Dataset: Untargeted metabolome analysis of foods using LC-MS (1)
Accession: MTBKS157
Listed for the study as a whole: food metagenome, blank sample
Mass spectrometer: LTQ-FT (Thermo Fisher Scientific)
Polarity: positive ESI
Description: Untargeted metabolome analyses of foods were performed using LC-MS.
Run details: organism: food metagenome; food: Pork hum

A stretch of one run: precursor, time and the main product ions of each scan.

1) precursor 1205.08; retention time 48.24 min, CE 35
* (1189.558, 4.2)
* (1187.669, 12.9)
* (1181.893, 6.6)
* (1171.573, 68.2)
* (1161.681, 100.0)
* (1153.557, 4.8)
* (1151.861, 13.5)
* (1148.650, 6.9)
* (1147.143, 3.7)
* (1146.330, 9.2)
* (1127.211, 5.6)
* (1118.602, 17.2)
* (1103.925, 5.2)
* (1095.493, 8.3)
* (1069.501, 4.8)
* (1062.595, 10.3)
* (1061.463, 6.3)
* (1014.502, 6.0)
* (930.025, 6.7)
* (921.762, 3.8)
* (911.179, 3.9)
* (898.556, 9.7)
* (897.238, 7.7)
* (882.141, 9.2)
* (849.065, 6.2)
* (742.527, 8.5)
* (602.293, 5.3)
* (518.514, 4.3)

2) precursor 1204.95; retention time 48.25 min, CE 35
* (1186.198, 35.6)
* (1180.138, 9.7)
* (1175.501, 12.3)
* (1174.781, 14.2)
* (1171.739, 100.0)
* (1161.755, 76.3)
* (1152.979, 32.6)
* (1151.854, 32.7)
* (1147.390, 26.5)
* (1133.754, 26.0)
* (1127.842, 8.2)
* (1118.318, 58.9)
* (1097.776, 17.2)
* (1095.266, 18.6)
* (1094.530, 28.7)
* (1091.353, 26.2)
* (1072.608, 16.6)
* (1034.632, 11.6)
* (904.151, 14.4)
* (898.648, 34.5)
* (896.897, 10.0)
* (883.057, 12.7)
* (836.248, 14.4)
* (795.663, 10.2)
* (785.395, 13.1)
* (742.412, 24.6)
* (731.049, 10.0)
* (617.973, 13.7)

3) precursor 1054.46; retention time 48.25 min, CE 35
* (989.756, 21.2)
* (894.844, 100.0)
* (825.401, 29.0)

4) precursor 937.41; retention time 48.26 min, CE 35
* (899.511, 71.6)
* (718.150, 100.0)
* (716.697, 84.4)
* (547.864, 55.6)

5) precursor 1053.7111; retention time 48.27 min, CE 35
* (1045.339, 63.3)
* (908.092, 100.0)

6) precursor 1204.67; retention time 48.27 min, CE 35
* (1187.810, 100.0)
* (1186.713, 89.3)
* (1177.878, 45.7)
* (1176.673, 69.3)
* (1149.632, 24.0)
* (1148.910, 17.7)
* (1139.864, 96.3)
* (1118.147, 73.1)
* (1095.820, 50.1)
* (1091.371, 23.6)
* (1080.060, 12.5)
* (1077.250, 24.0)
* (1067.479, 18.3)
* (1021.224, 17.8)
* (1017.674, 15.8)
* (1005.567, 12.6)
* (994.744, 27.8)
* (939.660, 18.3)
* (919.282, 21.1)
* (918.377, 30.3)
* (898.252, 19.3)
* (808.281, 37.9)
* (749.919, 19.4)
* (738.324, 21.2)
* (731.906, 19.4)
* (725.843, 45.3)
* (678.172, 13.5)
* (640.082, 20.1)

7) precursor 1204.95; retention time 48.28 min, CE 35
* (1188.112, 25.6)
* (1187.494, 68.0)
* (1186.576, 99.3)
* (1176.552, 100.0)
* (1175.841, 17.0)
* (1175.149, 27.4)
* (1167.149, 13.1)
* (1138.121, 65.1)
* (1119.572, 48.2)
* (1106.011, 56.0)
* (1103.267, 41.5)
* (1093.626, 33.3)
* (1090.306, 20.6)
* (1085.096, 24.3)
* (978.773, 33.6)
* (865.627, 23.4)
* (818.566, 79.2)
* (747.474, 30.1)
* (667.369, 20.9)
* (624.492, 29.5)
* (562.338, 31.4)
* (550.303, 39.6)
* (512.310, 7.4)
* (503.399, 17.2)
* (394.366, 56.0)

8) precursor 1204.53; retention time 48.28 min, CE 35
* (1189.709, 100.0)
* (1186.776, 29.2)
* (1176.727, 31.1)
* (1174.324, 49.4)
* (1168.311, 18.8)
* (1165.897, 91.7)
* (1154.033, 25.4)
* (1151.814, 30.6)
* (1147.268, 46.7)
* (1137.859, 45.3)
* (1117.572, 34.0)
* (1103.696, 22.2)
* (1079.660, 22.6)
* (1055.499, 22.2)
* (1021.512, 51.5)
* (985.608, 17.7)
* (940.735, 40.7)
* (898.658, 76.2)
* (893.544, 66.9)
* (878.491, 19.4)
* (872.940, 91.3)
* (837.830, 21.7)
* (749.165, 51.4)
* (731.507, 74.7)
* (721.034, 30.3)
* (719.232, 17.6)
* (716.425, 28.0)
* (678.593, 19.8)

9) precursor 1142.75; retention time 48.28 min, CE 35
* (1124.636, 9.1)
* (1114.225, 12.6)
* (1096.873, 100.0)
* (1093.848, 3.2)
* (1092.670, 27.5)
* (1058.933, 18.4)
* (1050.128, 16.3)
* (963.990, 15.9)
* (416.116, 26.6)

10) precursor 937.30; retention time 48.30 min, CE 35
* (919.633, 43.9)
* (918.090, 57.1)
* (917.182, 100.0)
* (879.931, 77.3)
* (795.822, 42.3)
* (708.135, 47.6)
* (706.611, 49.1)
* (673.710, 89.6)
* (620.100, 52.8)

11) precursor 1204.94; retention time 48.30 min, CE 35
* (1188.106, 22.1)
* (1186.516, 13.1)
* (1183.456, 14.2)
* (1180.759, 24.5)
* (1179.295, 17.1)
* (1174.598, 13.6)
* (1171.606, 24.4)
* (1161.684, 100.0)
* (1151.305, 15.6)
* (1147.075, 37.8)
* (1128.684, 13.5)
* (1118.896, 20.7)
* (1113.328, 17.3)
* (1098.021, 15.8)
* (1053.739, 25.7)
* (1034.863, 27.7)
* (977.688, 13.4)
* (976.842, 13.4)
* (898.813, 18.6)
* (897.648, 22.4)
* (848.002, 17.8)
* (840.095, 37.3)
* (720.642, 13.7)
* (668.420, 18.1)
* (663.769, 18.7)
* (651.998, 26.0)
* (604.354, 13.7)
* (512.312, 12.9)

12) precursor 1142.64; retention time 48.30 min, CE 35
* (1121.661, 99.3)
* (1059.106, 45.3)
* (1037.963, 83.3)
* (991.036, 100.0)
* (943.822, 54.5)
* (924.184, 48.3)
* (642.555, 33.4)
* (558.503, 43.8)

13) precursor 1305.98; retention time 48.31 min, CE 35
* (1288.827, 27.9)
* (1281.773, 6.8)
* (1280.859, 4.2)
* (1279.753, 100.0)
* (1276.508, 4.4)
* (1272.820, 12.3)
* (1264.714, 4.8)
* (1259.226, 4.4)
* (1258.050, 28.1)
* (1255.030, 6.3)
* (1237.555, 5.5)
* (1236.799, 6.0)
* (1233.930, 3.9)
* (1216.229, 14.9)
* (1209.341, 4.7)
* (1188.138, 7.9)
* (1152.813, 6.9)
* (1151.787, 16.7)
* (1134.131, 4.3)
* (1133.322, 18.2)
* (1094.792, 8.9)
* (1093.349, 3.9)
* (1041.375, 4.0)
* (1040.585, 7.3)
* (1020.587, 4.5)
* (921.626, 5.3)
* (821.384, 3.8)
* (730.972, 4.3)

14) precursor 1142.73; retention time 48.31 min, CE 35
* (1099.378, 12.8)
* (1071.679, 55.2)
* (1041.976, 24.0)
* (1023.522, 72.9)
* (1014.563, 67.2)
* (977.487, 100.0)
* (913.705, 23.6)
* (910.856, 4.9)
* (858.195, 19.6)
* (833.914, 38.4)
* (814.640, 27.6)
* (712.555, 28.1)
* (683.081, 29.9)
* (644.464, 31.7)
* (601.603, 9.6)
* (534.534, 10.8)

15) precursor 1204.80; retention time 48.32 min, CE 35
* (1186.999, 43.8)
* (1185.862, 68.4)
* (1183.717, 33.5)
* (1141.384, 16.0)
* (1137.054, 41.8)
* (1135.363, 16.8)
* (1089.381, 96.4)
* (1086.780, 68.8)
* (1073.681, 57.0)
* (1064.848, 32.5)
* (1047.998, 44.0)
* (1039.760, 17.2)
* (1031.489, 58.1)
* (1003.691, 27.1)
* (970.224, 100.0)
* (891.803, 78.1)
* (829.503, 26.4)
* (749.419, 34.7)
* (721.794, 31.4)
* (702.528, 27.7)
* (697.016, 19.9)
* (664.674, 14.2)
* (654.486, 12.8)
* (625.398, 35.8)
* (574.664, 41.7)
* (523.062, 14.3)
* (501.369, 21.9)
* (359.249, 59.2)

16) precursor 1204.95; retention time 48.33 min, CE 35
* (1187.279, 69.7)
* (1174.666, 39.9)
* (1171.369, 100.0)
* (1165.502, 33.6)
* (1151.561, 9.3)
* (1096.585, 19.2)
* (1094.599, 16.5)
* (1083.825, 34.4)
* (1047.633, 19.2)
* (1032.325, 29.6)
* (1020.620, 14.2)
* (1009.561, 48.7)
* (991.997, 10.3)
* (904.072, 54.0)
* (871.311, 22.7)
* (854.739, 17.7)
* (835.609, 4.2)
* (821.772, 29.6)
* (685.676, 7.5)
* (636.228, 20.6)
* (624.008, 11.0)
* (467.318, 17.7)

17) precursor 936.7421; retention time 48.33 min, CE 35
* (922.370, 94.9)
* (920.771, 68.8)
* (897.577, 69.4)
* (831.499, 48.2)
* (804.575, 100.0)
* (697.444, 44.9)
* (668.539, 80.8)
* (574.564, 48.0)

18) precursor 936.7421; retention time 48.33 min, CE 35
* (917.489, 59.4)
* (897.432, 48.4)
* (863.054, 66.5)
* (834.344, 53.6)
* (797.054, 100.0)

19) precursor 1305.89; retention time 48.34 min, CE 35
* (1288.928, 25.5)
* (1280.275, 6.0)
* (1279.550, 100.0)
* (1276.679, 5.1)
* (1273.552, 5.4)
* (1272.638, 61.2)
* (1265.477, 10.8)
* (1264.797, 10.3)
* (1263.422, 5.0)
* (1258.924, 9.2)
* (1257.996, 39.5)
* (1237.690, 11.1)
* (1236.640, 13.4)
* (1216.031, 18.0)
* (1210.557, 6.3)
* (1209.737, 7.5)
* (1187.903, 9.3)
* (1152.861, 7.9)
* (1151.821, 20.1)
* (1133.269, 40.8)
* (1094.734, 8.9)
* (1083.938, 8.1)
* (1077.139, 5.7)
* (1034.634, 9.5)
* (1005.093, 4.9)
* (908.861, 12.9)
* (898.737, 5.2)
* (731.672, 6.3)

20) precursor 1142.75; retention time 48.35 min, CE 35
* (1134.044, 29.9)
* (1124.776, 16.2)
* (1095.341, 61.2)
* (1082.791, 62.5)
* (1060.481, 100.0)
* (1020.786, 33.6)
* (1012.927, 9.0)
* (1010.277, 26.2)
* (1004.009, 21.5)
* (942.273, 23.7)
* (765.737, 25.5)
* (676.399, 41.7)
* (661.735, 13.8)
* (655.807, 26.8)
* (651.637, 26.2)
* (635.410, 10.2)
* (575.461, 7.7)

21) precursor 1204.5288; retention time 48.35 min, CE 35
* (1187.999, 33.4)
* (1186.775, 100.0)
* (1185.562, 74.9)
* (1118.026, 43.5)
* (1084.417, 46.2)
* (976.704, 43.0)
* (972.781, 33.4)
* (776.583, 35.8)

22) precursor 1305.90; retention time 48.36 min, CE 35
* (1290.305, 3.9)
* (1289.322, 3.1)
* (1282.206, 6.3)
* (1280.698, 2.8)
* (1279.491, 100.0)
* (1276.682, 9.6)
* (1272.661, 30.0)
* (1270.179, 5.8)
* (1265.054, 8.4)
* (1257.926, 24.8)
* (1242.525, 7.4)
* (1216.494, 6.4)
* (1212.480, 3.0)
* (1209.453, 4.8)
* (1152.798, 6.3)
* (1151.691, 11.5)
* (1133.227, 19.8)
* (1123.664, 3.5)
* (1117.216, 4.1)
* (1098.359, 2.9)
* (1095.752, 3.9)
* (1094.737, 9.8)
* (1084.740, 3.2)
* (908.978, 12.9)
* (903.592, 3.8)
* (898.598, 4.0)
* (859.575, 2.8)
* (838.822, 4.0)

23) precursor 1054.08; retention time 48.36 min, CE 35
* (1054.079, 33.0)
* (1036.818, 89.8)
* (1036.041, 97.6)
* (1030.073, 88.1)
* (993.300, 100.0)
* (940.434, 84.6)
* (708.071, 32.8)
* (686.486, 39.9)

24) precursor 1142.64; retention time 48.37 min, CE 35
* (1123.285, 100.0)
* (1115.455, 57.3)
* (1106.891, 15.8)
* (1099.135, 8.0)
* (1098.057, 42.5)
* (1092.003, 32.1)
* (1052.523, 5.4)
* (1019.562, 23.7)
* (1001.702, 19.7)
* (989.886, 6.5)
* (937.496, 9.0)
* (923.596, 12.7)
* (869.450, 5.1)
* (829.847, 15.2)
* (676.601, 18.2)
* (622.348, 7.1)
* (595.283, 13.6)
* (551.535, 3.2)
* (460.471, 21.6)
* (305.107, 5.8)

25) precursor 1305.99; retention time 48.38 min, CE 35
* (1288.670, 23.1)
* (1286.254, 4.6)
* (1282.516, 6.8)
* (1280.434, 4.7)
* (1279.515, 100.0)
* (1275.282, 5.8)
* (1272.659, 41.8)
* (1266.342, 5.2)
* (1265.011, 5.6)
* (1258.094, 12.6)
* (1238.744, 4.5)
* (1236.836, 6.1)
* (1231.840, 3.6)
* (1230.622, 6.7)
* (1216.334, 5.9)
* (1209.694, 9.9)
* (1200.895, 5.3)
* (1188.026, 3.8)
* (1152.808, 6.0)
* (1151.815, 12.6)
* (1133.257, 14.9)
* (1095.741, 4.6)
* (1094.785, 10.3)
* (1084.079, 3.8)
* (952.953, 4.2)
* (909.020, 12.5)
* (898.591, 3.7)
* (731.199, 3.7)

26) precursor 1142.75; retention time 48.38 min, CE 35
* (1099.157, 27.7)
* (1087.216, 41.1)
* (1060.705, 17.5)
* (1055.452, 22.9)
* (1051.756, 6.5)
* (1050.382, 100.0)
* (1046.308, 28.2)
* (1033.668, 10.8)
* (976.752, 14.8)
* (932.438, 7.5)
* (921.381, 34.0)
* (824.474, 8.3)
* (794.449, 15.6)
* (502.138, 23.3)

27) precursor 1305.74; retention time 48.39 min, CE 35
* (1288.777, 22.2)
* (1281.742, 11.3)
* (1280.171, 6.6)
* (1279.439, 100.0)
* (1276.484, 14.9)
* (1273.617, 10.4)
* (1272.450, 40.3)
* (1270.204, 6.5)
* (1268.528, 10.7)
* (1264.539, 5.6)
* (1262.175, 5.8)
* (1258.013, 15.9)
* (1253.886, 6.1)
* (1242.645, 13.0)
* (1238.826, 13.4)
* (1237.830, 7.6)
* (1230.640, 7.2)
* (1216.202, 7.0)
* (1168.693, 5.8)
* (1151.872, 17.3)
* (1132.953, 18.9)
* (1094.658, 12.8)
* (1034.473, 12.9)
* (976.910, 5.5)
* (909.076, 27.9)
* (898.742, 13.1)
* (742.254, 9.1)
* (625.606, 7.3)

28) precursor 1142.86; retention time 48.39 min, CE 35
* (1128.200, 39.0)
* (1124.782, 71.0)
* (1108.846, 19.5)
* (1076.722, 94.8)
* (1045.844, 63.9)
* (1043.025, 35.7)
* (1008.421, 26.2)
* (968.203, 37.2)
* (859.234, 100.0)
* (843.854, 45.7)
* (786.646, 20.5)
* (740.991, 37.9)
* (739.715, 25.8)
* (605.310, 83.0)
* (583.907, 35.3)
* (517.238, 10.5)
* (489.831, 31.4)
* (447.716, 34.7)

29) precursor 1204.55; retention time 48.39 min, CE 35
* (1188.662, 28.7)
* (1187.966, 43.9)
* (1186.770, 15.8)
* (1185.979, 32.0)
* (1183.503, 35.0)
* (1173.858, 14.5)
* (1172.072, 39.7)
* (1171.263, 35.8)
* (1165.563, 27.7)
* (1153.846, 18.8)
* (1151.616, 100.0)
* (1150.618, 14.0)
* (1148.064, 43.6)
* (1146.341, 98.8)
* (1118.874, 30.1)
* (1118.034, 25.4)
* (1095.514, 26.1)
* (1075.198, 81.0)
* (1065.086, 32.8)
* (1032.647, 30.9)
* (1004.920, 12.2)
* (966.605, 12.3)
* (947.634, 15.5)
* (944.348, 37.1)
* (898.643, 38.6)
* (797.408, 12.9)
* (703.444, 19.6)
* (625.522, 34.6)

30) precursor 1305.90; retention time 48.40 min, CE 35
* (1288.809, 24.2)
* (1284.802, 3.7)
* (1282.628, 7.1)
* (1281.088, 3.2)
* (1279.551, 100.0)
* (1272.680, 52.7)
* (1265.102, 7.1)
* (1258.028, 19.2)
* (1252.814, 5.1)
* (1248.931, 4.2)
* (1242.537, 9.7)
* (1238.561, 3.8)
* (1237.907, 8.6)
* (1236.774, 4.6)
* (1231.647, 6.1)
* (1230.636, 4.0)
* (1217.476, 5.9)
* (1216.398, 4.6)
* (1205.605, 6.4)
* (1152.817, 7.2)
* (1151.748, 13.5)
* (1133.544, 6.8)
* (1117.069, 3.7)
* (1094.945, 5.2)
* (1077.756, 3.2)
* (996.086, 3.9)
* (908.958, 17.1)
* (898.636, 5.4)
